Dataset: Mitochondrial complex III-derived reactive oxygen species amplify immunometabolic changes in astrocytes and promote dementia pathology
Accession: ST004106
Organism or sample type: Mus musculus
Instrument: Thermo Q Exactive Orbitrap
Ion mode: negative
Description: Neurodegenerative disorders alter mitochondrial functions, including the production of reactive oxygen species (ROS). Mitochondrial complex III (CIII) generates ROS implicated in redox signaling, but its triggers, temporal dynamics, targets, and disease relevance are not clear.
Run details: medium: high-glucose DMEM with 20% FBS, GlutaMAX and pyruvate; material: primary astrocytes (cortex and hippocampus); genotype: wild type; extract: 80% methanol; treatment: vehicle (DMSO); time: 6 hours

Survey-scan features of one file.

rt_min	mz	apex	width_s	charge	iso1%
11.65	323.047	3.4e4	5	-	-
11.67	132.026	3.7e5	10	-	-
11.67	133.027	2.0e5	15	-	-
11.67	267.072	1.5e5	34	-	-
11.67	132.070	9.6e4	17	-	-
11.67	273.883	5.2e4	16	-	-
11.67	315.095	5.0e4	11	-	-
11.67	440.050	4.5e4	12	-	-
11.67	323.035	4.2e4	10	-	-
11.67	402.125	3.7e4	10	-	-
11.69	122.025	4.4e5	19	-	-
11.69	266.004	1.8e5	21	-	-
11.69	251.989	1.0e5	13	-	-
11.69	265.992	4.9e4	16	-	-
11.69	217.008	4.2e4	7	-	-
11.71	274.104	3.1e5	13	-	-
11.71	214.021	2.7e5	13	-	-
11.71	287.037	1.6e5	10	-	-
11.71	231.955	1.6e5	12	-	-
11.71	305.995	1.4e5	16	-	-
11.71	154.012	1.3e5	12	-	-
11.71	210.910	1.2e5	12	-	-
11.71	189.989	1.2e5	15	-	-
11.71	143.976	1.0e5	13	-	-
11.71	115.921	5.7e4	15	-	-
11.71	461.083	5.1e4	16	-	-
11.71	435.026	4.2e4	9	-	-
11.71	191.986	4.2e4	12	-	-
11.71	169.025	4.1e4	27	-	-
11.73	188.962	3.3e5	17	-	-
11.73	214.033	1.0e5	12	-	-
11.73	189.976	6.5e4	17	-	-
11.73	309.018	6.0e4	10	-	-
11.73	204.026	4.7e4	47	-	-
11.73	230.007	4.6e4	9	-	-
11.73	271.105	3.7e4	10	-	-
11.73	137.940	3.3e4	7	-	-
11.75	132.034	2.7e5	16	-	-
11.75	272.883	2.0e5	23	-	-
11.75	266.940	1.7e5	15	-	-
11.75	132.037	1.4e5	17	-	-
11.75	428.057	9.4e4	9	1	36
11.75	269.941	7.1e4	22	-	-
11.75	236.015	5.4e4	11	-	-
11.75	153.019	4.8e4	58	-	-
11.75	211.971	4.1e4	11	-	-
11.75	108.045	3.8e4	43	-	-
11.77	243.062	1.8e5	12	-	-
11.77	157.050	1.5e5	21	-	-
11.77	248.077	1.4e5	12	-	-
11.77	242.985	8.5e4	58	-	-
11.77	296.023	6.9e4	13	-	-
11.77	192.988	6.8e4	11	-	-
11.77	196.903	6.6e4	29	-	-
11.77	383.972	5.9e4	12	-	-
11.77	115.051	5.7e4	81	-	-
11.77	216.018	4.9e4	11	-	-
11.77	166.051	3.8e4	21	-	-
11.77	356.032	3.3e4	5	-	-
11.79	165.019	3.7e5	21	1	10
11.79	195.906	2.8e5	36	-	-
11.79	99.045	1.5e5	27	-	-
11.79	94.981	1.2e5	74	-	-
11.79	192.911	1.1e5	34	-	-
11.79	236.992	9.2e4	70	-	-
11.79	246.062	8.9e4	17	-	-
11.79	136.040	8.0e4	87	-	-
11.79	317.059	7.0e4	9	-	-
11.79	213.017	5.2e4	15	-	-
11.79	302.037	4.8e4	10	-	-
11.79	390.071	4.7e4	7	-	-
11.79	178.044	3.9e4	10	-	-
11.79	168.944	3.7e4	6	-	-
11.81	121.029	4.3e5	408	1	9
11.81	300.048	3.3e5	23	-	-
11.81	83.025	1.9e5	101	-	-
11.81	355.041	1.2e5	12	-	-
11.81	142.020	1.1e5	69	-	-
11.81	179.047	1.1e5	10	-	-
11.81	147.020	8.9e4	107	-	-
11.81	136.991	8.6e4	77	-	-
11.81	372.963	7.4e4	10	-	-
11.81	195.041	5.2e4	13	-	-
11.81	113.061	4.1e4	13	-	-
11.81	378.026	3.5e4	9	-	-
11.83	175.047	2.9e5	15	-	-
11.83	145.051	2.6e5	90	-	-
11.83	185.056	2.2e5	15	-	-
11.83	116.972	1.3e5	18	-	-
11.83	580.122	8.8e4	15	-	-
11.83	342.995	8.7e4	17	-	-
11.83	355.028	8.1e4	11	-	-
11.83	286.912	7.4e4	9	-	-
11.83	138.031	6.8e4	63	-	-
11.83	225.049	5.1e4	9	-	-
11.83	447.002	4.6e4	7	-	-
11.83	328.925	4.1e4	10	-	-
11.85	210.931	3.7e5	13	-	-
11.85	343.991	2.8e5	18	-	-
11.85	132.041	2.1e5	13	-	-
11.85	219.034	1.8e5	13	-	-
11.85	170.833	1.6e5	10	-	-
11.85	260.980	1.4e5	21	-	-
11.85	204.051	1.3e5	13	-	-
11.85	209.934	1.2e5	12	-	-
11.85	168.836	1.1e5	10	-	-
11.85	330.996	1.1e5	9	-	-
11.85	172.830	1.0e5	7	-	-
11.85	117.056	9.9e4	84	-	-
11.85	406.902	6.3e4	17	-	-
11.85	295.031	5.9e4	7	-	-
11.85	89.036	5.7e4	11	-	-
11.85	219.999	4.4e4	6	-	-
11.85	142.026	4.1e4	43	-	-
11.85	261.046	4.0e4	9	-	-
11.85	169.098	3.4e4	13	-	-
11.87	291.048	2.9e5	16	-	-
11.87	265.018	2.8e5	16	-	-
11.87	215.024	2.3e5	12	-	-
11.87	117.929	1.5e5	19	-	-
11.87	244.031	1.2e5	13	-	-
11.87	184.022	9.2e4	15	-	-
11.87	436.038	8.6e4	7	-	-
11.87	154.087	8.6e4	83	-	-
11.87	205.072	7.3e4	40	-	-
11.87	223.020	6.3e4	13	-	-
11.87	284.030	5.9e4	22	-	-
11.87	217.021	5.9e4	11	-	-
11.87	224.067	4.9e4	9	-	-
11.87	215.056	4.8e4	11	-	-
11.87	80.917	4.5e4	18	-	-
11.87	438.983	4.4e4	21	-	-
11.87	168.030	4.4e4	33	-	-
11.87	208.028	4.2e4	5	-	-
11.87	343.037	4.0e4	16	-	-
11.87	137.940	3.7e4	7	-	-
11.89	239.090	2.6e5	16	-	-
11.89	87.020	2.2e5	399	-	-
11.89	221.024	2.1e5	78	-	-
11.89	99.006	1.9e5	69	-	-
11.89	239.067	1.9e5	15	-	-
11.89	179.064	1.8e5	17	-	-
11.89	175.061	1.7e5	13	-	-
11.89	179.049	1.7e5	11	-	-
11.89	200.056	1.6e5	15	-	-
11.89	382.100	1.5e5	11	-	-
11.89	293.010	1.5e5	12	-	-
11.89	115.015	1.1e5	97	-	-
11.89	95.025	1.1e5	95	-	-
11.89	170.997	1.0e5	53	-	-
11.89	283.264	1.0e5	83	-	-
11.89	71.014	9.6e4	40	-	-
11.89	284.098	4.9e4	11	-	-
11.89	239.140	4.9e4	47	-	-
11.89	118.023	4.8e4	28	-	-
11.89	177.982	4.5e4	17	-	-
11.89	326.034	4.4e4	6	-	-
11.91	349.093	3.7e5	11	-	-
11.91	321.067	1.9e5	15	1	23
11.91	258.982	1.5e5	19	-	-
11.91	187.010	1.4e5	74	-	-
11.91	217.018	9.9e4	13	-	-
11.91	325.041	7.2e4	9	-	-
11.91	199.967	6.5e4	12	-	-
11.91	365.031	6.0e4	12	-	-
11.91	325.029	5.2e4	6	-	-
11.91	295.006	5.0e4	10	-	-
11.91	167.046	4.4e4	22	-	-
11.91	316.115	4.3e4	19	-	-
11.91	172.098	4.2e4	43	-	-
11.91	140.017	4.2e4	6	-	-
11.91	150.056	4.0e4	43	-	-
11.91	359.119	3.5e4	5	-	-
11.93	281.030	3.4e5	10	-	-
11.93	308.098	2.9e5	13	-	-
11.93	277.033	2.3e5	17	-	-
11.93	282.023	2.3e5	12	-	-
11.93	237.988	1.4e5	12	-	-
11.93	228.965	1.1e5	10	-	-
11.93	445.051	9.4e4	16	-	-
11.93	162.034	8.5e4	11	-	-
11.93	154.051	7.4e4	49	-	-
11.93	257.176	7.1e4	80	-	-
11.93	145.014	6.6e4	30	-	-
11.93	297.107	5.2e4	9	-	-
11.93	156.005	4.8e4	46	-	-
11.93	216.013	4.7e4	24	-	-
11.93	217.003	4.6e4	39	-	-
11.93	140.006	4.5e4	7	-	-
11.93	276.986	3.8e4	13	-	-
11.93	347.060	3.7e4	7	-	-
11.95	222.015	4.1e5	12	-	-
11.95	194.046	3.5e5	13	-	-
11.95	197.970	2.2e5	12	-	-
11.95	334.007	2.0e5	9	1	26
11.95	303.012	1.7e5	10	-	-
11.95	217.989	1.5e5	12	-	-
11.95	260.088	1.2e5	18	-	-
11.95	304.005	1.1e5	7	-	-
11.95	447.138	9.1e4	9	-	-
11.95	547.168	8.0e4	10	-	-
11.95	365.001	8.0e4	7	-	-
11.95	259.970	7.0e4	11	-	-
11.95	215.116	5.9e4	12	-	-
11.95	251.052	5.5e4	11	-	-
11.95	118.969	5.2e4	17	-	-
11.95	257.114	5.0e4	9	-	-
11.95	155.010	4.4e4	62	-	-
11.95	176.035	3.9e4	50	-	-
11.95	325.125	3.8e4	11	-	-
11.95	137.003	3.5e4	52	-	-
11.97	334.054	3.6e5	13	-	-
11.97	312.025	3.3e5	10	-	-
11.97	253.009	2.4e5	11	-	-
11.97	282.033	2.2e5	21	-	-
11.97	175.025	2.2e5	13	-	-
11.97	252.997	1.2e5	12	-	-
11.97	304.017	7.3e4	11	-	-
11.97	445.082	6.9e4	17	-	-
11.97	313.018	6.2e4	10	-	-
11.97	285.026	6.0e4	22	-	-
11.97	142.016	5.7e4	13	-	-
11.97	394.016	5.4e4	5	-	-
11.97	334.999	5.0e4	7	-	-
11.97	375.080	4.9e4	5	-	-
11.97	239.175	4.8e4	13	-	-
11.97	290.965	4.5e4	7	-	-
11.97	138.056	4.3e4	62	-	-
11.97	185.118	3.9e4	11	-	-
11.97	163.040	3.8e4	32	-	-
11.99	266.088	2.5e5	11	-	-
11.99	99.020	1.9e5	102	-	-
11.99	360.011	1.5e5	22	-	-
11.99	157.014	5.1e4	22	-	-
11.99	139.007	4.6e4	63	-	-
11.99	264.041	4.2e4	10	-	-
11.99	180.030	3.8e4	17	-	-
11.99	230.962	3.7e4	6	-	-
12.01	265.083	2.5e5	11	-	-
12.01	255.233	1.8e5	89	1	23
12.01	162.023	1.8e5	11	-	-
12.01	240.063	1.3e5	11	-	-
12.01	268.983	1.1e5	15	-	-
12.01	248.023	7.3e4	13	-	-
12.01	245.077	5.0e4	11	-	-
12.01	103.004	4.9e4	15	-	-
12.03	212.962	4.4e5	11	-	-
12.03	95.976	3.9e5	46	-	-
12.03	326.961	3.4e5	12	-	-
12.03	412.074	2.2e5	7	-	-
12.03	171.041	1.8e5	12	-	-
12.03	478.090	1.5e5	12	-	-
12.03	191.056	1.1e5	85	-	-
12.03	189.052	9.6e4	9	-	-
12.03	276.039	8.1e4	22	-	-
12.03	230.973	7.9e4	10	-	-
12.03	274.141	6.2e4	15	-	-
12.03	250.980	5.1e4	7	-	-
12.03	375.015	5.0e4	9	-	-
12.03	318.059	4.9e4	7	-	-
12.03	135.020	4.2e4	17	-	-
12.03	189.040	3.8e4	28	-	-
12.03	403.058	3.8e4	12	-	-
12.03	437.032	3.6e4	5	-	-
12.05	270.931	3.0e5	13	-	-
12.05	351.047	2.1e5	12	-	-
12.05	373.029	1.6e5	9	-	-
12.05	175.038	1.3e5	10	-	-
12.05	219.978	1.2e5	11	-	-
12.05	359.055	1.0e5	11	-	-
12.05	304.044	9.8e4	16	-	-
12.05	250.973	8.6e4	11	-	-
12.05	404.024	8.4e4	6	-	-
12.05	405.091	8.1e4	10	-	-
12.05	393.074	7.9e4	7	-	-
12.05	438.101	7.7e4	9	-	-
12.05	210.016	5.9e4	9	-	-
12.05	249.982	5.8e4	9	-	-
12.05	373.016	5.8e4	9	-	-
12.05	154.928	5.7e4	18	-	-
12.05	228.028	4.9e4	6	-	-
12.05	273.966	4.8e4	9	-	-
12.05	182.013	4.4e4	12	-	-
12.05	108.045	3.7e4	17	-	-
12.07	382.042	3.5e5	9	-	-
12.07	346.054	2.8e5	9	1	16
12.07	253.050	2.5e5	11	-	-
12.07	156.030	2.3e5	18	-	-
12.07	193.035	1.8e5	15	-	-
12.07	310.071	1.4e5	11	-	-
12.07	261.038	1.4e5	9	-	-
12.07	158.952	1.0e5	7	-	-
12.07	517.112	9.5e4	12	-	-
12.07	313.044	8.5e4	10	-	-
12.07	466.167	8.5e4	9	-	-
12.07	374.022	7.9e4	12	-	-
12.07	80.975	7.7e4	16	-	-
12.07	402.986	6.9e4	6	-	-
12.07	640.143	6.0e4	6	-	-
12.07	344.971	5.1e4	10	-	-
12.07	314.013	4.7e4	12	-	-
12.07	100.946	4.2e4	15	-	-
12.07	149.994	4.0e4	15	-	-
12.07	152.046	4.0e4	53	-	-
12.07	113.061	3.4e4	21	-	-
12.09	156.912	2.6e5	5	-	-
12.09	158.910	1.3e5	6	-	-
12.09	562.083	1.1e5	9	-	-
12.09	267.989	7.8e4	12	-	-
12.09	338.109	6.7e4	10	-	-
12.09	102.970	4.5e4	6	-	-
12.09	87.045	4.4e4	17	-	-
12.09	240.018	3.8e4	6	-	-
12.09	676.058	3.7e4	6	-	-
12.09	510.010	3.4e4	10	-	-
12.09	143.046	3.4e4	16	-	-
12.09	216.051	3.3e4	12	-	-
12.11	292.019	3.2e5	13	1	16
12.11	443.046	3.0e5	11	-	-
12.11	291.083	2.6e5	6	-	-
12.11	288.006	2.1e5	10	-	-
12.11	289.995	1.9e5	9	-	-
12.11	259.022	1.6e5	11	-	-
12.11	443.033	1.1e5	10	-	-
12.11	274.008	6.7e4	12	-	-
12.11	127.004	6.4e4	44	-	-
12.11	593.078	5.7e4	6	-	-
12.11	584.066	5.6e4	5	-	-
12.11	501.030	5.2e4	5	-	-
12.11	149.035	3.4e4	15	-	-
12.13	120.981	4.5e5	10	-	-
12.13	632.100	4.4e5	9	1	13
12.13	211.025	1.8e5	10	-	-
12.13	654.083	1.4e5	9	-	-
12.13	637.058	1.3e5	10	-	-
12.13	323.028	1.1e5	12	-	-
12.13	843.135	1.1e5	7	-	-
12.13	519.040	8.1e4	15	-	-
12.13	865.114	8.0e4	7	-	-
12.13	432.095	5.7e4	7	-	-
12.13	201.017	5.5e4	15	-	-
12.13	370.054	5.4e4	10	-	-
12.13	311.977	4.6e4	7	-	-
12.13	465.014	4.3e4	7	-	-
12.13	144.012	4.1e4	16	-	-
12.15	508.012	2.2e5	15	1	33
12.15	309.953	7.8e4	9	-	-
12.15	387.071	5.7e4	6	-	-
12.15	419.053	5.5e4	10	-	-
12.17	243.027	9.4e4	11	-	-
12.17	247.984	4.0e4	6	-	-
12.19	341.004	4.2e5	11	-	-
12.19	344.039	2.5e5	9	-	-
12.19	638.126	8.5e4	7	-	-
12.19	332.038	7.9e4	7	-	-
12.19	322.043	5.7e4	12	-	-
12.19	824.175	5.0e4	9	-	-
12.19	97.029	3.6e4	9	-	-
12.19	96.988	3.6e4	17	-	-
12.19	83.218	3.4e4	5	-	-
12.19	253.092	3.4e4	12	-	-
12.21	324.945	4.3e5	7	-	-
12.21	380.026	2.8e5	9	-	-
12.21	228.957	2.3e5	9	-	-
12.21	331.043	1.5e5	7	-	-
12.21	817.110	1.5e5	9	1	27
12.21	342.956	8.0e4	7	-	-
12.21	431.070	4.8e4	5	-	-
12.21	402.923	4.4e4	7	-	-
12.21	591.062	4.3e4	7	-	-
12.21	204.071	3.9e4	6	-	-
12.21	139.040	3.3e4	11	-	-
12.23	628.056	3.1e5	9	1	21
12.23	839.091	1.5e5	7	1	29
12.23	460.086	1.4e5	9	-	-
12.23	476.074	1.3e5	9	-	-
12.23	335.157	1.1e5	12	-	-
12.23	684.051	1.0e5	6	-	-
12.23	183.041	1.0e5	12	-	-
12.23	688.065	9.0e4	6	-	-
12.23	400.971	7.1e4	7	-	-
12.23	201.052	5.7e4	15	-	-
12.23	250.993	4.9e4	5	-	-
12.23	402.008	4.8e4	5	-	-
12.23	710.046	4.4e4	6	-	-
12.23	167.046	4.1e4	17	-	-
12.23	248.965	4.1e4	6	-	-
12.23	179.035	3.9e4	12	-	-
12.23	157.025	3.7e4	16	-	-
12.26	329.028	2.3e5	6	-	-
12.26	307.151	1.1e5	12	-	-
12.26	380.945	1.0e5	5	-	-
12.26	151.521	9.6e4	7	-	-
12.26	248.957	8.1e4	10	-	-
12.26	346.893	7.5e4	6	-	-
12.26	169.062	6.2e4	46	-	-
12.26	195.041	5.0e4	10	-	-
12.28	265.974	3.2e5	6	-	-
12.28	399.009	3.1e5	5	-	-
12.28	274.872	2.1e5	4	-	-
